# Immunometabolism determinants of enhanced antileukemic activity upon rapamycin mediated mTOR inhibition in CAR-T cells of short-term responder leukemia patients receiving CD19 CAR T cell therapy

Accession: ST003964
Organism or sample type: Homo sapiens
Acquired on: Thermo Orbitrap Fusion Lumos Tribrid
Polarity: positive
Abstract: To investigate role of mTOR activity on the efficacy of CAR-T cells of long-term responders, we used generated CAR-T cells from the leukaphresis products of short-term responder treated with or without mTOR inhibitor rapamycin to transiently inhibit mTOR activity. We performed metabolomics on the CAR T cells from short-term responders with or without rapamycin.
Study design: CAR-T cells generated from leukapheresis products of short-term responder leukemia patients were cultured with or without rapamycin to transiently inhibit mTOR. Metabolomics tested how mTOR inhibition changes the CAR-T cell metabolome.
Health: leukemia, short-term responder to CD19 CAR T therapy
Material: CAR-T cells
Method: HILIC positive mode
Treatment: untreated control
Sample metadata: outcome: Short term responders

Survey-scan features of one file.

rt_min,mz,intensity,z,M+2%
3.89,127.087,9.8e5,-,-
3.89,734.568,5.1e5,1,-
3.90,178.286,1.7e5,-,-
3.90,214.144,1.4e5,-,-
3.90,555.176,1.3e5,-,-
3.91,357.167,2.1e5,-,-
3.91,179.107,1.3e5,-,-
3.92,99.055,5.1e5,-,-
3.92,244.227,1.1e5,-,-
3.93,113.071,6.0e5,-,-
3.94,100.076,6.9e5,-,-
3.94,251.078,3.9e5,-,-
3.97,123.964,5.9e5,-,-
3.97,146.983,2.0e5,-,-
3.97,181.033,1.2e5,-,-
3.98,631.565,1.3e5,-,-
3.98,102.137,1.1e5,-,-
3.99,139.123,8.3e5,-,-
3.99,102.131,7.0e5,-,-
3.99,230.140,3.8e5,-,-
3.99,144.987,3.4e5,-,-
4.01,127.087,1.0e6,-,-
4.01,102.122,1.8e5,-,-
4.01,72.081,1.2e5,-,-
4.03,330.264,2.5e5,-,-
4.03,209.154,1.8e5,-,-
4.03,531.408,1.6e5,-,-
4.03,162.969,1.5e5,-,-
4.05,139.123,8.4e5,-,-
4.05,86.060,6.6e5,-,-
4.05,100.076,6.5e5,-,-
4.05,628.538,1.1e5,-,-
4.05,106.086,3.5e5,-,-
4.06,121.966,1.1e6,-,-
4.06,127.087,1.0e6,-,-
4.06,97.076,6.3e5,-,-
4.06,706.538,3.4e5,-,-
4.06,762.563,3.2e5,1,-
4.06,129.102,1.4e5,-,-
4.07,103.955,9.7e5,-,-
4.07,692.559,1.2e5,-,-
4.08,211.997,1.3e5,-,-
4.09,86.060,8.0e5,-,-
4.09,149.071,1.3e5,-,-
4.10,707.541,1.9e5,-,-
4.11,130.159,8.8e5,-,-
4.11,154.086,1.3e5,-,-
4.11,703.214,1.2e5,-,-
4.11,310.919,1.1e5,-,-
4.12,299.162,3.7e5,-,-
4.12,604.538,1.2e5,-,-
4.13,103.134,1.4e5,-,-
4.13,607.557,1.2e5,-,-
4.14,144.988,3.7e5,-,-
4.15,86.060,1.1e6,-,-
4.15,127.087,1.1e6,-,-
4.16,74.098,1.5e5,-,-
4.16,244.264,1.2e5,-,-
4.17,102.131,6.6e5,-,-
4.19,148.060,1.3e5,-,-
4.20,146.983,1.5e5,-,-
4.21,147.984,9.5e5,-,-
4.21,119.068,2.8e5,-,-
4.22,86.060,1.4e6,-,-
4.22,81.045,7.5e5,-,-
4.22,97.076,6.0e5,-,-
4.22,155.107,1.4e5,-,-
4.23,123.964,6.5e5,-,-
4.23,137.079,5.4e5,-,-
4.23,144.975,1.8e5,-,-
4.24,121.966,1.2e6,-,-
4.24,105.954,6.6e5,-,-
4.24,235.913,3.8e5,-,-
4.24,187.957,1.9e5,-,-
4.24,144.991,1.5e5,-,-
4.24,146.154,1.2e5,-,-
4.26,127.087,1.0e6,-,-
4.27,160.060,1.2e5,-,-
4.28,113.071,6.7e5,-,-
4.29,139.123,8.2e5,-,-
4.29,702.213,1.5e5,-,-
4.30,127.087,1.1e6,-,-
4.30,178.287,1.9e5,-,-
4.30,426.394,1.2e5,-,-
4.32,99.055,9.4e5,-,-
4.32,144.989,3.7e5,-,-
4.32,140.126,1.4e5,-,-
4.33,121.966,1.2e6,-,-
4.33,274.165,1.3e5,-,-
4.34,113.071,7.4e5,-,-
4.35,81.045,6.9e5,-,-
4.36,146.983,1.6e5,-,-
4.36,270.279,1.3e5,-,-
4.37,109.065,1.7e5,-,-
4.37,168.102,1.1e5,-,-
4.38,218.212,1.3e5,-,-
4.39,100.112,1.2e5,-,-
4.40,127.087,1.4e6,-,-
4.42,97.076,6.7e5,-,-
4.42,346.132,1.6e5,-,-
4.43,121.966,1.1e6,-,-
4.43,99.055,8.6e5,-,-
4.43,75.100,4.7e5,-,-
4.44,81.045,6.5e5,-,-
4.44,98.060,1.3e5,-,-
4.45,373.098,1.3e5,-,-
4.45,84.044,1.1e5,-,-
4.46,97.076,7.9e5,-,-
4.46,144.990,3.3e5,-,-
4.46,101.071,2.5e5,-,-
4.46,87.092,2.5e5,-,-
4.46,128.090,1.4e5,-,-
4.46,178.288,1.3e5,-,-
4.49,113.071,1.0e6,-,-
4.49,103.134,1.5e5,-,-
4.49,253.118,1.2e5,-,-
4.50,121.966,1.1e6,-,-
4.51,151.061,1.4e5,-,-
4.53,139.123,8.4e5,-,-
4.54,81.045,6.9e5,-,-
4.54,148.097,5.8e5,-,-
4.54,238.192,1.5e5,-,-
4.55,107.049,5.9e5,-,-
4.56,144.989,3.2e5,-,-
4.56,268.999,1.3e5,-,-
4.57,121.966,1.3e6,-,-
4.57,145.097,3.4e5,-,-
4.59,81.045,9.1e5,-,-
4.59,139.123,7.4e5,-,-
4.59,123.092,1.3e5,-,-
4.60,103.955,1.1e6,-,-
4.61,102.131,7.7e5,-,-
4.61,102.124,2.8e5,-,-
4.61,103.134,1.2e5,-,-
4.63,665.460,1.6e5,-,-
4.63,148.097,5.6e5,-,-
4.64,99.055,8.0e5,-,-
4.64,125.071,3.9e5,-,-
4.64,731.606,1.4e5,-,-
4.64,408.223,1.2e5,-,-
4.66,187.957,1.6e5,-,-
4.67,274.955,3.6e5,-,-
4.68,102.131,7.9e5,1,-
4.68,300.290,3.5e5,1,-
4.68,254.175,1.2e5,-,-
4.69,113.071,8.2e5,-,-
4.69,107.049,6.2e5,-,-
4.70,282.279,4.1e5,-,-
4.71,99.055,8.1e5,-,-
4.72,117.102,1.4e5,-,-
4.73,103.134,1.2e5,-,-
4.73,157.134,1.2e5,-,-
4.74,159.113,1.6e5,-,-
4.74,152.057,1.6e5,-,-
4.75,81.045,6.9e5,-,-
4.76,160.133,1.4e5,-,-
4.77,127.087,1.4e6,-,-
4.79,103.955,1.2e6,-,-
4.79,161.092,1.5e5,-,-
4.80,178.123,1.8e5,-,-
4.80,854.569,1.3e5,-,-
4.80,432.238,1.2e5,-,-
4.81,110.060,1.3e5,-,-
4.81,321.316,1.1e5,-,-
4.82,127.087,1.2e6,-,-
4.82,99.055,8.8e5,-,-
4.83,123.964,5.6e5,-,-
4.83,792.590,4.7e5,-,-
4.83,147.977,1.6e5,-,-
4.83,192.159,1.5e5,-,-
4.84,113.071,6.5e5,-,-
4.84,790.575,2.1e5,-,-
4.84,256.264,1.2e5,-,-
4.86,127.087,1.3e6,-,-
4.86,860.614,2.0e5,-,-
4.87,121.966,1.2e6,-,-
4.87,858.599,2.0e5,1,-
4.87,791.578,1.2e5,-,-
4.88,153.102,1.1e5,-,-
4.89,99.055,8.8e5,-,-
4.89,270.145,1.6e5,-,-
4.89,103.134,1.3e5,-,-
4.90,129.066,4.9e5,-,-
4.91,820.620,3.1e5,-,-
4.91,140.126,1.1e5,-,-
4.92,767.578,4.7e5,-,-
4.92,864.646,1.3e5,-,-
4.92,862.629,1.3e5,-,-
4.92,818.605,2.6e5,-,-
4.92,856.584,2.3e5,1,-
4.92,824.652,1.7e5,-,-
4.92,333.335,1.2e5,-,-
4.92,570.457,1.2e5,-,-
4.93,191.154,2.6e5,-,-
4.93,830.569,2.4e5,1,-
4.93,496.421,1.3e5,-,-
4.93,297.083,1.3e5,-,-
4.95,101.107,4.3e5,-,-
4.95,144.988,4.2e5,-,-
4.95,819.608,1.6e5,-,-
4.95,334.186,1.4e5,-,-
4.95,151.112,1.3e5,-,-
4.95,118.086,1.3e5,-,-
4.96,766.574,1.1e6,-,-
4.96,121.966,1.0e6,-,-
4.96,144.989,2.7e5,-,-
4.96,200.237,2.1e5,-,-
4.97,822.636,2.5e5,-,-
4.97,178.286,2.0e5,-,-
4.98,111.055,4.6e5,-,-
4.98,821.624,1.6e5,-,-
4.98,354.337,1.3e5,-,-
4.99,835.604,6.4e5,-,-
5.01,114.066,8.0e5,-,-
5.01,832.585,7.8e5,-,-
5.01,100.076,6.8e5,-,-
5.01,329.114,1.3e5,-,-
5.01,139.075,1.2e5,-,-
5.03,99.055,9.7e5,-,-
5.03,139.123,8.0e5,-,-
5.04,796.621,1.3e6,-,-
5.04,143.082,3.0e5,-,-
5.05,836.615,1.2e6,-,-
5.05,833.588,4.7e5,-,-
5.06,121.966,1.1e6,-,-
5.07,797.624,6.3e5,-,-
5.07,144.988,3.7e5,-,-
5.07,144.985,3.7e5,-,-
5.08,794.605,1.2e6,1,-
5.08,837.619,6.3e5,-,-
5.08,163.123,1.2e5,-,-
5.09,168.066,1.2e5,-,-
5.09,841.649,1.1e5,-,-
5.10,121.966,1.2e6,-,-
5.10,102.136,1.9e5,-,-
5.10,181.170,1.3e5,-,-
5.10,72.081,1.3e5,-,-
5.11,81.045,7.9e5,-,-
5.11,838.630,6.6e5,1,-
5.11,254.175,1.2e5,-,-
5.11,230.175,1.2e5,-,-
5.11,75.055,1.1e5,-,-
5.11,102.131,9.7e5,-,-
5.11,100.076,6.1e5,-,-
5.11,97.076,5.2e5,-,-
5.11,150.112,1.3e5,-,-
5.12,798.634,3.4e5,-,-
5.12,822.599,2.0e5,1,-
5.12,103.134,1.6e5,-,-
5.13,267.207,2.0e5,-,-
5.13,157.134,1.4e5,-,-
5.13,343.296,1.2e5,-,-
5.14,127.087,8.4e5,-,-
5.14,115.123,3.1e5,-,-
5.15,148.097,4.7e5,-,-
5.15,218.212,1.4e5,-,-
5.15,397.963,1.2e5,-,-
5.16,771.609,3.1e5,-,-
5.16,793.594,3.0e5,-,-
5.16,496.421,1.5e5,-,-
5.16,110.060,1.4e5,-,-
5.17,776.558,1.1e6,1,-
5.17,782.605,1.5e5,-,-
5.17,824.614,1.5e5,-,-
5.18,139.123,8.5e5,-,-
5.18,81.045,7.8e5,-,-
5.18,231.124,1.3e5,-,-
5.18,250.180,1.1e5,-,-
5.19,121.966,1.3e6,-,-
5.19,103.955,1.2e6,-,-
5.19,146.987,1.8e5,-,-
5.19,334.187,1.2e5,-,-
5.20,146.983,1.9e5,-,-
5.21,774.543,6.1e5,-,-
5.21,842.662,1.9e5,-,-
5.22,97.076,6.0e5,-,-
5.22,796.583,3.6e5,1,-
5.22,629.195,1.2e5,-,-
5.23,99.055,1.0e6,-,-
5.23,800.652,1.3e5,-,-
5.23,87.092,1.3e5,-,-
5.24,105.953,5.9e5,-,-
5.24,74.098,2.9e5,-,-
5.24,186.995,1.8e5,-,-
5.24,804.553,1.2e5,-,-
5.24,702.213,1.1e5,-,-
5.25,102.131,1.0e6,-,-
5.25,75.100,6.8e5,-,-
5.25,799.639,1.4e5,-,-
5.25,795.571,1.4e5,-,-
5.26,806.569,1.1e6,1,-
5.26,100.076,7.0e5,-,-
5.26,843.665,1.5e5,-,-
5.26,196.181,1.5e5,-,-
5.27,744.590,1.2e6,1,-
5.27,775.546,3.0e5,-,-
5.27,781.593,2.7e5,-,-
5.27,97.040,2.2e5,-,-
5.27,430.389,1.3e5,-,-
5.27,164.007,1.3e5,-,-
5.27,136.112,1.7e5,-,-
5.27,792.553,1.3e5,-,-
5.28,127.087,7.5e5,-,-
5.28,362.327,2.9e5,-,-
5.28,731.607,1.4e5,-,-
5.28,139.075,1.2e5,-,-
5.28,227.176,1.1e5,-,-
5.29,780.589,6.6e5,-,-
5.29,758.605,1.3e5,-,-
5.30,104.134,1.5e5,-,-
5.30,762.546,1.3e5,-,-
5.31,99.055,1.2e6,-,-
5.31,742.574,2.3e5,1,-
5.31,611.540,1.7e5,-,-
5.31,181.033,1.2e5,-,-
5.32,778.573,1.1e6,1,-
5.32,272.186,2.1e5,-,-
5.32,227.126,1.8e5,-,-
5.32,258.206,1.6e5,-,-
5.32,180.102,1.5e5,-,-
5.33,813.619,1.2e6,-,-
5.33,815.635,9.1e5,1,-
5.33,197.128,2.1e5,-,-
5.33,116.070,1.7e5,-,-
5.34,121.966,1.4e6,-,-
5.34,103.955,1.3e6,-,-
5.34,129.066,5.6e5,-,-
5.34,146.987,1.7e5,-,-
5.35,99.055,1.3e6,-,-
5.35,137.046,9.0e5,-,-
5.35,127.087,7.2e5,-,-
5.35,716.559,4.5e5,-,-
5.35,482.405,2.5e5,-,-
5.35,213.113,2.2e5,-,-
5.35,134.096,1.8e5,-,-
5.35,609.524,1.3e5,-,-
5.35,231.124,1.2e5,-,-
5.36,100.076,7.2e5,-,-
5.36,103.125,2.8e5,-,-
5.36,764.559,1.8e5,-,-
5.36,484.282,1.7e5,-,-
5.36,72.081,1.3e5,-,-
5.36,127.123,1.3e5,-,-
5.36,181.029,1.2e5,-,-
5.37,146.983,1.4e5,-,-
5.38,774.637,8.7e5,-,-
5.38,81.045,7.6e5,-,-
5.38,355.070,4.3e5,-,-
5.38,781.556,1.9e5,-,-
5.38,162.969,1.2e5,-,-
5.39,115.063,3.0e5,-,-
5.39,114.071,2.4e5,-,-
5.39,79.042,1.7e5,-,-
5.40,817.649,1.9e5,-,-
5.40,169.086,1.4e5,-,-
5.40,610.184,1.1e5,-,-
5.41,772.621,8.3e5,-,-
5.41,102.131,8.0e5,-,-
5.41,800.615,6.0e5,1,-
5.41,780.553,3.5e5,-,-
5.41,146.118,2.7e5,-,-
5.41,717.562,2.2e5,-,-
5.41,629.198,1.4e5,-,-
5.41,242.284,1.3e5,-,-
5.41,432.238,1.2e5,-,-
5.42,775.641,3.7e5,-,-
5.42,738.543,3.0e5,1,-
5.42,217.015,1.9e5,-,-
5.42,123.092,1.4e5,-,-
5.43,100.076,6.6e5,-,-
5.44,773.625,4.3e5,-,-
5.44,799.602,1.6e5,-,-
5.44,766.536,1.2e5,-,-
5.44,432.280,1.2e5,-,-
5.45,802.629,2.2e5,-,-
5.45,87.624,1.3e5,-,-
5.45,181.170,1.1e5,-,-
5.46,361.274,1.5e5,-,-
5.46,87.511,1.4e5,-,-
5.46,87.401,1.4e5,-,-
5.46,584.512,1.3e5,-,-
5.46,702.213,1.3e5,-,-
5.46,815.694,1.1e5,-,-
5.47,102.133,2.4e5,-,-
5.47,214.253,1.7e5,-,-
5.47,87.044,1.2e5,-,-
5.47,153.139,1.1e5,-,-
5.48,222.149,1.8e5,-,-
5.48,157.134,1.5e5,-,-
5.48,280.191,1.4e5,-,-
5.48,152.107,1.3e5,-,-
5.49,87.400,3.0e5,-,-
5.49,798.599,2.6e5,-,-
5.49,757.556,1.4e5,-,-
5.50,178.288,3.3e5,-,-
5.50,364.261,1.9e5,-,-
5.50,424.363,1.5e5,-,-
5.50,250.105,1.4e5,-,-
5.50,87.513,1.2e5,-,-
5.51,129.066,7.2e5,-,-
